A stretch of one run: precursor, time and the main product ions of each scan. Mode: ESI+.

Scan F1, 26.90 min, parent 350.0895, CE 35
• mass=170.0332;height=15
• mass=187.9906;height=100

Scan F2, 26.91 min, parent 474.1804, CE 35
• mass=230.9995;height=10
• mass=248.8655;height=23
• mass=342.3276;height=3
• mass=356.8765;height=3
• mass=359.2752;height=5
• mass=374.6872;height=18
• mass=393.1766;height=37
• mass=403.2502;height=6
• mass=410.1785;height=19
• mass=410.9402;height=100
• mass=421.1039;height=4
• mass=430.3649;height=4
• mass=456.0954;height=17
• mass=465.0695;height=11

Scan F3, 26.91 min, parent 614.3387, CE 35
• mass=266.2374;height=41
• mass=267.0829;height=42
• mass=356.3187;height=41
• mass=391.7917;height=50
• mass=433.9651;height=48
• mass=508.1291;height=39
• mass=512.3530;height=91
• mass=528.5438;height=57
• mass=560.3796;height=100
• mass=566.4131;height=52
• mass=593.9815;height=55
• mass=595.4689;height=93
• mass=596.3100;height=41
• mass=605.2572;height=87

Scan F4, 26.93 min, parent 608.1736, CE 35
• mass=317.0403;height=29
• mass=446.1522;height=100
• mass=479.1375;height=8
• mass=590.2861;height=2

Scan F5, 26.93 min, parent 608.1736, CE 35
• mass=317.1064;height=24
• mass=318.1177;height=3
• mass=446.1887;height=100
• mass=447.1902;height=14
• mass=479.1093;height=8
• mass=590.1546;height=2

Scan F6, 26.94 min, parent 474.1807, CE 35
• mass=231.0092;height=6
• mass=248.9732;height=14
• mass=342.3164;height=2
• mass=357.0066;height=2
• mass=374.2927;height=2
• mass=375.0013;height=11
• mass=393.1024;height=32
• mass=410.7646;height=100
• mass=420.9719;height=2
• mass=438.8697;height=2
• mass=455.3974;height=3
• mass=456.2202;height=10

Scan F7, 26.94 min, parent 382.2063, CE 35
• mass=149.1260;height=43
• mass=166.9596;height=100
• mass=213.1554;height=47
• mass=220.0308;height=21
• mass=252.1728;height=16
• mass=253.2221;height=15
• mass=293.0111;height=79
• mass=307.1595;height=18
• mass=311.1494;height=24
• mass=329.1914;height=23
• mass=337.2678;height=28
• mass=363.2206;height=95
• mass=364.2052;height=76
• mass=365.1474;height=17

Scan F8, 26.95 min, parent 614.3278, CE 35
• mass=243.2255;height=44
• mass=267.1241;height=44
• mass=296.0197;height=46
• mass=314.2715;height=61
• mass=330.0667;height=65
• mass=375.1672;height=47
• mass=393.2472;height=61
• mass=452.3080;height=45
• mass=485.1431;height=60
• mass=494.9937;height=50
• mass=499.2040;height=38
• mass=570.1521;height=62
• mass=580.1120;height=48
• mass=596.2205;height=100

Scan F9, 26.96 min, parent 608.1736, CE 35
• mass=317.0880;height=25
• mass=318.1884;height=3
• mass=446.1851;height=100
• mass=447.2482;height=14
• mass=479.0632;height=8
• mass=590.1445;height=3

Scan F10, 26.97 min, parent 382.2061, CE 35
• mass=131.0099;height=11
• mass=136.9319;height=11
• mass=149.1068;height=54
• mass=167.0062;height=100
• mass=213.1054;height=37
• mass=252.1579;height=8
• mass=292.9414;height=60
• mass=303.9107;height=8
• mass=310.1133;height=8
• mass=311.2289;height=16
• mass=328.4077;height=22
• mass=337.1903;height=9
• mass=363.2029;height=61
• mass=364.3349;height=44

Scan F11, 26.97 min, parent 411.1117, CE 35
• mass=213.1899;height=59
• mass=231.1528;height=32
• mass=249.2953;height=18
• mass=286.9921;height=15
• mass=296.1813;height=15
• mass=305.1649;height=15
• mass=349.1005;height=18
• mass=369.2103;height=21
• mass=374.3705;height=32
• mass=375.1770;height=32
• mass=392.3502;height=100
• mass=393.2545;height=67
• mass=399.8614;height=20
• mass=402.1551;height=46

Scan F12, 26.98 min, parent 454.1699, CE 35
• mass=160.0873;height=5
• mass=322.1822;height=100
• mass=436.1984;height=4

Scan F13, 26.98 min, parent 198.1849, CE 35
• mass=69.0563;height=51
• mass=79.0146;height=30
• mass=81.0144;height=68
• mass=82.9476;height=93
• mass=93.0212;height=48
• mass=95.0376;height=54
• mass=97.0280;height=100
• mass=100.0704;height=38
• mass=107.0473;height=61
• mass=111.0028;height=45
• mass=114.0491;height=42
• mass=120.9886;height=60
• mass=128.1499;height=32
• mass=180.0436;height=49

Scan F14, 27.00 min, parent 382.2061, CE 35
• mass=121.0892;height=17
• mass=131.0822;height=11
• mass=149.1118;height=47
• mass=167.0238;height=99
• mass=213.2124;height=20
• mass=220.2668;height=13
• mass=252.1370;height=12
• mass=275.0089;height=11
• mass=293.0018;height=100
• mass=328.9379;height=37
• mass=346.2393;height=15
• mass=363.2754;height=78
• mass=364.1273;height=47
• mass=365.1455;height=12

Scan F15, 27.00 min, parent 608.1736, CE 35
• mass=317.1024;height=25
• mass=318.1059;height=3
• mass=446.1524;height=100
• mass=447.1721;height=17
• mass=479.0831;height=9
• mass=590.1639;height=3

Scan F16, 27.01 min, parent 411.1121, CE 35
• mass=213.1166;height=19
• mass=230.9116;height=27
• mass=249.0388;height=10
• mass=292.2594;height=9
• mass=293.2183;height=16
• mass=305.0364;height=9
• mass=324.9771;height=11
• mass=351.0886;height=20
• mass=366.2949;height=8
• mass=367.1161;height=11
• mass=374.9019;height=24
• mass=392.4446;height=36
• mass=393.0851;height=100
• mass=402.0655;height=12

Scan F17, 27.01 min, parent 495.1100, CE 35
• mass=319.0832;height=11
• mass=332.2359;height=3
• mass=409.2169;height=4
• mass=451.2066;height=100
• mass=476.3257;height=4
• mass=477.2355;height=4
• mass=486.3572;height=2

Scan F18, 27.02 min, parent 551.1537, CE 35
• mass=170.9893;height=6
• mass=260.0726;height=11
• mass=389.1290;height=100
• mass=422.1996;height=2
• mass=533.2424;height=3

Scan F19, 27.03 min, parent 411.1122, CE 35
• mass=167.0339;height=7
• mass=213.1114;height=11
• mass=230.9341;height=19
• mass=249.0387;height=9
• mass=292.2282;height=10
• mass=304.2458;height=6
• mass=349.0842;height=8
• mass=365.2779;height=6
• mass=374.2769;height=13
• mass=375.1616;height=10
• mass=378.8941;height=6
• mass=392.2362;height=25
• mass=393.0726;height=100
• mass=395.7535;height=6

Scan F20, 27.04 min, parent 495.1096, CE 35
• mass=311.2929;height=2
• mass=319.2805;height=11
• mass=363.1170;height=3
• mass=365.3225;height=2
• mass=366.2266;height=2
• mass=409.0257;height=5
• mass=449.1522;height=3
• mass=451.2676;height=100
• mass=476.2543;height=6

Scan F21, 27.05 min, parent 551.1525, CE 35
• mass=171.0363;height=7
• mass=260.0349;height=10
• mass=389.1899;height=100
• mass=533.1721;height=4

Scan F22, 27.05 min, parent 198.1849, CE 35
• mass=69.0353;height=46
• mass=78.9378;height=24
• mass=81.0635;height=46
• mass=82.9640;height=91
• mass=86.0260;height=20
• mass=92.9644;height=45
• mass=95.0702;height=46
• mass=97.0404;height=100
• mass=106.9657;height=48
• mass=111.0655;height=40
• mass=114.0153;height=33
• mass=121.0750;height=58
• mass=128.0672;height=30
• mass=180.1125;height=23

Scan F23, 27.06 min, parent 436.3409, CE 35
• mass=148.9984;height=3
• mass=274.1391;height=4
• mass=289.0872;height=4
• mass=304.0916;height=3
• mass=307.0569;height=5
• mass=370.3342;height=3
• mass=391.0089;height=100
• mass=400.2415;height=2
• mass=418.4002;height=5
• mass=419.3534;height=4

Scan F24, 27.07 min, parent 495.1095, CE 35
• mass=319.2577;height=8
• mass=363.2230;height=3
• mass=409.1589;height=5
• mass=451.1550;height=100
• mass=469.2734;height=3
• mass=476.2138;height=4
• mass=476.9731;height=4
• mass=477.7479;height=2

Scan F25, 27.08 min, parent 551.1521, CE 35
• mass=170.9609;height=5
• mass=260.0793;height=10
• mass=389.2531;height=100
• mass=422.0888;height=2
• mass=533.2773;height=5

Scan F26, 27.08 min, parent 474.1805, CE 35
• mass=230.9989;height=6
• mass=232.1491;height=5
• mass=248.8465;height=8
• mass=250.0468;height=4
• mass=374.9363;height=14
• mass=376.0763;height=12
• mass=392.9114;height=38
• mass=394.0125;height=35
• mass=410.3298;height=16
• mass=410.9336;height=100
• mass=411.9706;height=71
• mass=439.0879;height=4
• mass=456.2610;height=3
• mass=457.2752;height=7

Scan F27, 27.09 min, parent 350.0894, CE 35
• mass=170.0490;height=13
• mass=188.0154;height=100
• mass=341.2758;height=2

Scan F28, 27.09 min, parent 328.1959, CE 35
• mass=121.0430;height=100
• mass=166.0950;height=4
• mass=207.1377;height=5
• mass=229.1412;height=9
• mass=233.7798;height=4
• mass=247.1019;height=5
• mass=252.0565;height=5
• mass=282.1756;height=10
• mass=283.0212;height=4
• mass=287.0113;height=15
• mass=300.0844;height=5
• mass=310.1871;height=19
• mass=311.3231;height=7
• mass=312.3037;height=6

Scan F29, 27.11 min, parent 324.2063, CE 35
• mass=212.1469;height=3
• mass=268.1684;height=100

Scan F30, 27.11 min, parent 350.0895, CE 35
• mass=170.0351;height=14
• mass=188.0647;height=100

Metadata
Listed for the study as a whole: Petroselinum crispum, blank sample
Instrument: LTQ-FT (Thermo Fisher Scientific)
Sample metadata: treatment: cultivation shelf grown; organism: Petroselinum crispum; cultivar: Paramount
Title: LC-MS analysis of parsley
Accession: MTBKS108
